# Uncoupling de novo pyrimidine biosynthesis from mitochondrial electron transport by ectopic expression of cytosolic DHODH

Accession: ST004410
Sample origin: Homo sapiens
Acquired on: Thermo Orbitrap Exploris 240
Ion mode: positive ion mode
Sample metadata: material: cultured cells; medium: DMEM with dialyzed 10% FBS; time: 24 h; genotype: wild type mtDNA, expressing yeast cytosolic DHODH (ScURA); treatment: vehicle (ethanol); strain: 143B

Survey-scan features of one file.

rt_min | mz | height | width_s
7.36 | 171.113 | 2.3e6 | 4
7.38 | 90.055 | 2.8e7 | 5
7.38 | 104.071 | 4.5e6 | 6
7.39 | 130.050 | 1.2e7 | 4
7.41 | 132.077 | 4.5e7 | 6
7.41 | 90.055 | 2.4e7 | 6
7.41 | 129.066 | 1.1e7 | 6
7.41 | 148.080 | 4.1e6 | 4
7.42 | 194.085 | 2.2e6 | 7
7.44 | 90.055 | 2.7e7 | 7
7.44 | 120.066 | 5.2e6 | 5
7.44 | 171.113 | 2.4e6 | 20
7.44 | 190.107 | 1.2e6 | 9
7.45 | 129.066 | 1.2e7 | 6
7.45 | 405.209 | 1.3e6 | 9
7.47 | 84.044 | 6.4e6 | 4
7.47 | 104.071 | 3.1e6 | 4
7.48 | 330.073 | 4.9e6 | 12
7.50 | 147.076 | 4.2e8 | 4
7.50 | 100.076 | 2.8e6 | 11
7.51 | 131.053 | 6.1e6 | 4
7.51 | 169.058 | 4.0e6 | 12
7.56 | 147.076 | 6.3e8 | 4
7.56 | 130.050 | 1.5e8 | 7
7.58 | 358.164 | 1.9e6 | 16
7.58 | 293.146 | 1.7e6 | 10
7.58 | 348.070 | 1.6e6 | 13
7.61 | 101.071 | 7.1e6 | 11
7.61 | 148.073 | 5.8e6 | 8
7.62 | 147.076 | 6.7e8 | 6
7.62 | 130.050 | 1.8e8 | 7
7.62 | 84.044 | 1.7e7 | 12
7.62 | 123.055 | 1.4e6 | 6
7.65 | 664.117 | 1.4e7 | 12
7.65 | 132.102 | 1.7e6 | 12
7.65 | 130.053 | 1.3e6 | 8
7.69 | 130.050 | 1.1e8 | 4
7.69 | 123.055 | 1.6e6 | 14
7.70 | 147.078 | 8.7e6 | 4
7.70 | 332.562 | 1.9e6 | 10
7.73 | 184.073 | 1.7e8 | 5
7.75 | 130.050 | 6.5e7 | 6
7.76 | 308.091 | 1.3e8 | 11
7.76 | 615.175 | 5.1e6 | 11
7.76 | 100.076 | 2.8e6 | 31
7.76 | 309.089 | 1.2e6 | 12
7.79 | 491.157 | 4.7e6 | 13
7.81 | 130.050 | 3.0e7 | 3
7.81 | 104.071 | 8.3e6 | 10
7.81 | 90.055 | 1.4e6 | 9
7.83 | 148.080 | 1.2e7 | 6
7.83 | 84.044 | 6.9e6 | 8
7.83 | 190.071 | 6.0e6 | 10
7.83 | 194.085 | 2.6e6 | 21
7.83 | 101.071 | 2.3e6 | 3
7.84 | 87.044 | 1.2e6 | 9
7.87 | 513.139 | 2.0e6 | 11
7.87 | 118.086 | 1.6e6 | 8
7.89 | 130.050 | 3.0e7 | 8
7.89 | 361.183 | 1.2e6 | 9
7.90 | 185.071 | 2.0e6 | 11
7.92 | 148.060 | 1.4e8 | 11
7.92 | 149.064 | 7.8e6 | 10
7.92 | 102.055 | 4.3e6 | 11
7.93 | 185.076 | 5.0e7 | 6
7.93 | 84.044 | 6.0e6 | 7
7.93 | 206.055 | 3.2e6 | 12
7.93 | 216.063 | 1.9e6 | 9
7.95 | 184.067 | 9.5e6 | 6
7.95 | 262.051 | 6.5e6 | 42
7.95 | 184.077 | 5.5e6 | 7
7.95 | 184.066 | 2.3e6 | 7
7.95 | 399.129 | 1.2e6 | 8
7.98 | 184.073 | 1.1e9 | 7
7.98 | 106.050 | 5.5e6 | 6
8.00 | 86.096 | 1.2e6 | 6
8.01 | 106.050 | 6.7e6 | 6
8.01 | 125.000 | 1.4e6 | 12
8.03 | 367.139 | 2.2e8 | 10
8.03 | 185.076 | 6.6e7 | 8
8.03 | 184.069 | 1.3e7 | 5
8.03 | 186.077 | 9.7e6 | 13
8.03 | 184.078 | 7.8e6 | 11
8.03 | 395.161 | 4.9e6 | 18
8.04 | 550.206 | 7.9e6 | 7
8.04 | 76.039 | 1.3e6 | 10
8.04 | 368.137 | 1.2e6 | 11
8.06 | 184.081 | 2.8e6 | 8
8.06 | 367.151 | 1.6e6 | 9
8.06 | 578.227 | 1.5e6 | 7
8.07 | 184.079 | 5.3e6 | 9
8.07 | 427.106 | 3.8e6 | 15
8.07 | 106.050 | 3.4e6 | 6
8.09 | 389.121 | 2.3e6 | 14
8.10 | 184.083 | 1.5e6 | 15
8.12 | 104.071 | 2.1e6 | 10
8.13 | 428.179 | 1.6e6 | 12
8.15 | 206.055 | 4.2e6 | 9
8.15 | 245.113 | 2.3e6 | 11
8.16 | 134.045 | 1.3e6 | 4
8.27 | 134.045 | 7.3e6 | 6
8.27 | 194.085 | 3.1e6 | 14
8.27 | 171.113 | 3.0e6 | 33
8.27 | 190.107 | 1.4e6 | 23
8.30 | 399.145 | 1.7e7 | 9
8.33 | 231.098 | 1.6e6 | 12
8.33 | 230.991 | 1.5e6 | 12
8.35 | 134.045 | 9.6e6 | 8
8.35 | 104.071 | 2.9e6 | 37
8.38 | 276.119 | 1.6e6 | 10
8.40 | 194.085 | 2.2e6 | 5
8.40 | 741.127 | 1.3e6 | 10
8.41 | 204.087 | 5.2e6 | 4
8.41 | 186.076 | 2.6e6 | 4
8.47 | 67.565 | 1.5e6 | 4
8.49 | 608.089 | 3.2e7 | 12
8.49 | 204.087 | 1.6e7 | 6
8.49 | 625.116 | 3.9e6 | 11
8.49 | 422.036 | 1.6e6 | 11
8.49 | 405.010 | 1.4e6 | 13
8.50 | 186.076 | 9.0e6 | 9
8.50 | 138.055 | 1.5e6 | 10
8.50 | 841.868 | 1.5e6 | 20
8.50 | 168.065 | 1.3e6 | 10
8.52 | 194.085 | 2.3e6 | 16
8.57 | 428.037 | 4.8e6 | 15
8.57 | 100.076 | 2.7e6 | 42
8.60 | 630.071 | 1.9e6 | 22
8.71 | 74.096 | 1.2e6 | 16
8.74 | 186.076 | 2.1e6 | 9
8.74 | 438.843 | 1.2e6 | 25
8.80 | 416.861 | 3.5e6 | 22
8.82 | 144.982 | 1.7e6 | 21
8.83 | 176.971 | 1.4e6 | 8
8.86 | 98.984 | 1.3e6 | 8
8.97 | 223.075 | 3.6e6 | 13
8.97 | 376.971 | 1.2e6 | 14
9.04 | 212.095 | 7.1e6 | 18
9.05 | 104.107 | 3.2e6 | 5
9.10 | 243.026 | 1.2e6 | 9
9.11 | 171.113 | 1.7e6 | 26
9.19 | 104.107 | 6.0e6 | 19
9.19 | 584.089 | 2.1e6 | 9
9.19 | 405.010 | 2.1e6 | 11
9.22 | 184.073 | 9.5e6 | 6
9.22 | 194.085 | 3.5e6 | 17
9.22 | 171.113 | 3.2e6 | 7
9.22 | 190.107 | 1.8e6 | 68
9.22 | 239.139 | 1.7e6 | 315
9.22 | 617.949 | 1.7e6 | 36
9.22 | 618.074 | 1.6e6 | 39
9.22 | 617.823 | 1.5e6 | 35
9.22 | 214.091 | 1.4e6 | 18
9.22 | 618.199 | 1.3e6 | 38
9.22 | 706.226 | 1.2e6 | 37
9.27 | 212.095 | 2.7e7 | 17
9.27 | 508.003 | 2.7e7 | 11
9.27 | 104.071 | 2.2e6 | 50
9.27 | 213.098 | 2.0e6 | 19
9.28 | 529.973 | 1.3e6 | 10
9.32 | 242.642 | 3.7e6 | 12
9.33 | 529.985 | 1.9e6 | 16
9.33 | 710.078 | 1.3e6 | 30
9.35 | 265.112 | 6.4e6 | 24
9.36 | 709.935 | 1.2e6 | 33
9.44 | 100.076 | 2.7e6 | 26
9.44 | 225.016 | 1.2e6 | 9
9.46 | 277.103 | 2.3e6 | 8
9.46 | 283.019 | 1.9e6 | 8
9.50 | 305.098 | 1.4e6 | 9
9.53 | 397.165 | 1.7e6 | 20
9.53 | 171.113 | 1.6e6 | 9
9.66 | 74.096 | 1.7e6 | 38
9.71 | 171.113 | 1.7e6 | 8
9.80 | 171.113 | 1.5e6 | 4
9.88 | 100.076 | 2.5e6 | 26
9.94 | 506.958 | 1.3e6 | 14
9.96 | 502.002 | 4.0e6 | 10
9.96 | 484.976 | 3.6e6 | 10
9.96 | 194.085 | 1.7e6 | 24
9.96 | 714.727 | 1.6e6 | 54
9.97 | 212.095 | 1.4e7 | 52
9.97 | 714.643 | 1.8e6 | 56
9.97 | 259.021 | 1.7e6 | 9
9.97 | 714.560 | 1.4e6 | 51
9.99 | 74.096 | 2.3e6 | 20
10.05 | 444.032 | 1.2e6 | 13
10.11 | 74.096 | 2.6e6 | 8
10.18 | 171.113 | 1.6e6 | 4
10.19 | 483.992 | 3.0e6 | 11
10.22 | 171.113 | 1.7e6 | 9
10.25 | 100.076 | 2.5e6 | 11
10.30 | 164.128 | 1.4e6 | 17
10.36 | 74.096 | 3.3e6 | 19
10.41 | 74.096 | 3.2e6 | 4
10.44 | 171.113 | 1.6e6 | 20
10.51 | 74.096 | 3.7e6 | 8
10.57 | 194.085 | 1.4e6 | 11
10.63 | 598.068 | 2.7e6 | 10
10.63 | 405.009 | 1.4e6 | 10
